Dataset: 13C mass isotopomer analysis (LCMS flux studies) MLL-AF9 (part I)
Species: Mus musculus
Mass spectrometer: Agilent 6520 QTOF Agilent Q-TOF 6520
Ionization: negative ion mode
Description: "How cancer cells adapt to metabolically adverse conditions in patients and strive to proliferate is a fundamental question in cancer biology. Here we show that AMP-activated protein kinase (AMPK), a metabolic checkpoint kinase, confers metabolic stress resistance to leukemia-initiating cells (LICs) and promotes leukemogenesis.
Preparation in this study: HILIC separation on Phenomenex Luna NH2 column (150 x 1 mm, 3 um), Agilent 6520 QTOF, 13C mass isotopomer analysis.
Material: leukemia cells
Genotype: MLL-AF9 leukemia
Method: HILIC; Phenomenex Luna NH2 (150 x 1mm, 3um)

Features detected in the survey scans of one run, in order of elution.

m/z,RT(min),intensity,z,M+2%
431.170,9.91,1.2e3,-,-
218.086,9.93,2.6e3,-,-
423.093,9.93,1.9e3,-,-
125.071,9.95,1.6e3,-,-
515.271,9.95,1.3e3,1,-
162.041,9.98,2.6e3,-,-
210.997,9.98,2.1e3,-,-
306.071,9.98,1.3e3,-,-
205.074,9.98,1.2e3,-,-
316.064,10.00,1.6e3,-,-
871.685,10.00,1.4e3,-,-
237.087,10.00,1.4e3,-,-
626.252,10.00,1.2e3,2,-
330.081,10.01,2.4e3,-,-
326.037,10.01,2.0e3,-,-
194.038,10.01,1.9e3,-,-
317.093,10.01,1.8e3,-,-
775.906,10.01,1.4e3,-,-
304.065,10.01,1.3e3,-,-
401.042,10.03,1.4e3,-,-
344.141,10.05,1.3e3,-,-
237.089,10.05,1.2e3,-,-
331.104,10.06,3.4e3,-,-
823.626,10.06,1.5e3,1,-
646.453,10.06,1.5e3,-,-
333.103,10.06,1.4e3,-,-
303.076,10.06,1.3e3,-,-
292.889,10.06,1.2e3,-,-
155.057,10.08,1.9e3,-,-
143.103,10.08,1.6e3,-,-
772.521,10.10,1.4e3,-,-
272.007,10.11,2.6e3,-,-
463.199,10.11,1.4e3,-,-
631.506,10.11,1.3e3,-,-
140.011,10.13,2.7e3,-,-
239.001,10.15,2.9e3,-,-
812.535,10.15,2.9e3,1,-
822.626,10.15,2.2e3,-,-
242.045,10.15,1.6e3,-,-
838.543,10.15,1.3e3,-,-
329.093,10.16,3.2e3,-,-
465.147,10.16,2.7e3,-,-
289.063,10.16,1.5e3,-,-
776.406,10.16,1.5e3,-,-
114.020,10.16,1.3e3,-,-
997.016,10.18,2.2e3,-,-
288.910,10.20,2.2e3,-,-
865.582,10.20,1.5e3,-,-
130.051,10.20,1.3e3,-,-
390.130,10.21,1.7e3,-,-
837.545,10.23,2.5e3,-,-
288.067,10.23,1.9e3,-,-
465.142,10.25,3.1e3,-,-
283.263,10.25,2.8e3,-,-
239.004,10.25,2.5e3,-,-
515.272,10.25,1.4e3,-,-
248.045,10.26,2.1e3,-,-
792.560,10.26,1.6e3,-,-
316.979,10.26,1.5e3,-,-
196.902,10.26,1.3e3,-,-
599.248,10.26,1.2e3,-,-
208.028,10.28,2.7e3,-,-
422.112,10.30,1.3e3,-,-
234.920,10.31,2.1e3,-,-
331.919,10.31,1.7e3,-,-
316.062,10.31,1.7e3,-,-
466.142,10.31,1.6e3,-,-
174.955,10.31,1.3e3,-,-
328.035,10.31,1.2e3,-,-
313.907,10.33,1.9e3,-,-
143.106,10.33,1.8e3,-,-
445.223,10.33,1.3e3,-,-
304.069,10.33,1.3e3,-,-
466.157,10.33,1.2e3,-,-
175.047,10.35,4.8e3,-,-
383.113,10.35,2.7e3,-,-
333.099,10.35,1.4e3,-,-
129.092,10.35,1.2e3,-,-
332.072,10.36,2.6e3,-,-
470.252,10.36,1.4e3,-,-
276.047,10.36,1.3e3,-,-
346.093,10.36,1.2e3,-,-
242.077,10.38,2.5e3,-,-
864.570,10.40,4.5e3,-,-
267.097,10.40,2.5e3,-,-
749.530,10.40,1.6e3,1,-
598.282,10.40,1.5e3,-,-
877.445,10.40,1.3e3,-,-
261.059,10.41,2.0e3,-,-
198.953,10.43,2.3e3,-,-
434.121,10.45,1.5e3,-,-
580.083,10.45,1.5e3,-,-
432.120,10.46,4.3e3,-,-
356.992,10.46,1.9e3,-,-
406.155,10.46,1.4e3,-,-
230.079,10.46,1.2e3,-,-
306.074,10.48,1.4e3,-,-
304.066,10.48,1.2e3,-,-
388.131,10.50,3.2e3,-,-
445.131,10.50,2.0e3,-,-
372.134,10.50,1.6e3,-,-
285.099,10.51,1.8e3,-,-
162.838,10.51,1.4e3,-,-
820.615,10.51,1.3e3,-,-
248.043,10.53,2.1e3,-,-
205.082,10.53,1.5e3,-,-
288.064,10.53,1.4e3,-,-
285.102,10.53,1.3e3,-,-
230.076,10.53,1.3e3,-,-
431.172,10.53,1.2e3,-,-
763.563,10.56,1.4e3,-,-
289.062,10.56,1.3e3,-,-
522.111,10.58,2.5e3,1,-
769.536,10.58,1.7e3,-,-
822.619,10.58,1.7e3,-,-
406.159,10.58,1.7e3,-,-
776.905,10.58,1.4e3,-,-
330.084,10.60,2.4e3,-,-
389.125,10.60,1.5e3,-,-
422.111,10.60,1.2e3,-,-
271.096,10.60,1.2e3,-,-
748.526,10.61,3.0e3,-,-
390.128,10.61,1.8e3,-,-
770.533,10.61,1.5e3,-,-
415.176,10.61,1.4e3,-,-
661.524,10.61,1.3e3,-,-
288.067,10.61,1.2e3,-,-
445.221,10.61,1.2e3,-,-
775.902,10.63,1.8e3,2,-
129.091,10.63,1.2e3,-,-
294.108,10.63,1.2e3,-,-
777.406,10.65,1.2e3,-,-
792.570,10.68,1.7e3,-,-
599.234,10.68,1.3e3,-,-
699.494,10.70,1.9e3,-,-
194.904,10.70,1.2e3,-,-
795.550,10.71,2.7e3,-,-
356.995,10.71,1.5e3,-,-
195.031,10.71,1.5e3,-,-
768.532,10.73,3.2e3,-,-
865.573,10.73,1.7e3,-,-
877.438,10.73,1.3e3,2,-
332.081,10.73,1.3e3,-,-
501.256,10.75,1.2e3,-,-
303.078,10.76,1.7e3,-,-
389.121,10.76,1.3e3,-,-
444.237,10.76,1.2e3,-,-
345.088,10.78,3.8e3,1,-
788.535,10.78,3.2e3,-,-
781.543,10.78,1.2e3,-,-
684.604,10.80,1.2e3,-,-
515.278,10.81,1.3e3,-,-
307.114,10.83,2.0e3,-,-
368.246,10.83,1.6e3,-,-
316.064,10.83,1.3e3,-,-
878.447,10.83,1.2e3,-,-
290.080,10.83,1.2e3,-,-
331.099,10.85,2.7e3,-,-
161.841,10.85,2.6e3,-,-
465.150,10.85,2.3e3,-,-
271.156,10.85,1.4e3,-,-
445.223,10.85,1.2e3,-,-
317.098,10.88,1.7e3,-,-
332.080,10.88,1.4e3,-,-
315.111,10.88,1.3e3,-,-
764.542,10.90,1.4e3,-,-
250.039,10.91,1.4e3,-,-
276.050,10.91,1.3e3,-,-
260.918,10.95,3.4e3,-,-
332.085,10.95,1.2e3,-,-
271.098,10.96,1.5e3,-,-
338.895,10.96,1.3e3,-,-
406.153,11.00,1.3e3,-,-
821.623,11.05,1.3e3,-,-
207.068,11.08,2.2e3,-,-
310.900,11.10,2.0e3,-,-
246.050,11.10,1.6e3,-,-
335.899,11.11,1.5e3,-,-
171.006,11.13,1.2e3,-,-
285.098,11.16,1.7e3,-,-
233.073,11.16,1.6e3,-,-
503.100,11.16,1.2e3,-,-
198.953,11.18,2.3e3,-,-
445.135,11.18,1.3e3,-,-
152.028,11.25,3.4e3,-,-
465.150,11.25,2.0e3,-,-
364.888,11.33,2.4e3,-,-
288.908,11.35,4.5e3,-,-
92.927,11.35,2.5e3,-,-
285.096,11.35,1.3e3,-,-
165.039,11.36,2.2e3,-,-
288.067,11.36,1.2e3,-,-
268.799,11.38,3.1e3,-,-
334.124,11.38,2.6e3,1,-
94.925,11.38,2.0e3,-,-
366.886,11.38,1.2e3,-,-
266.802,11.40,2.2e3,-,-
406.158,11.40,1.2e3,-,-
347.090,11.40,1.2e3,-,-
330.079,11.41,1.3e3,-,-
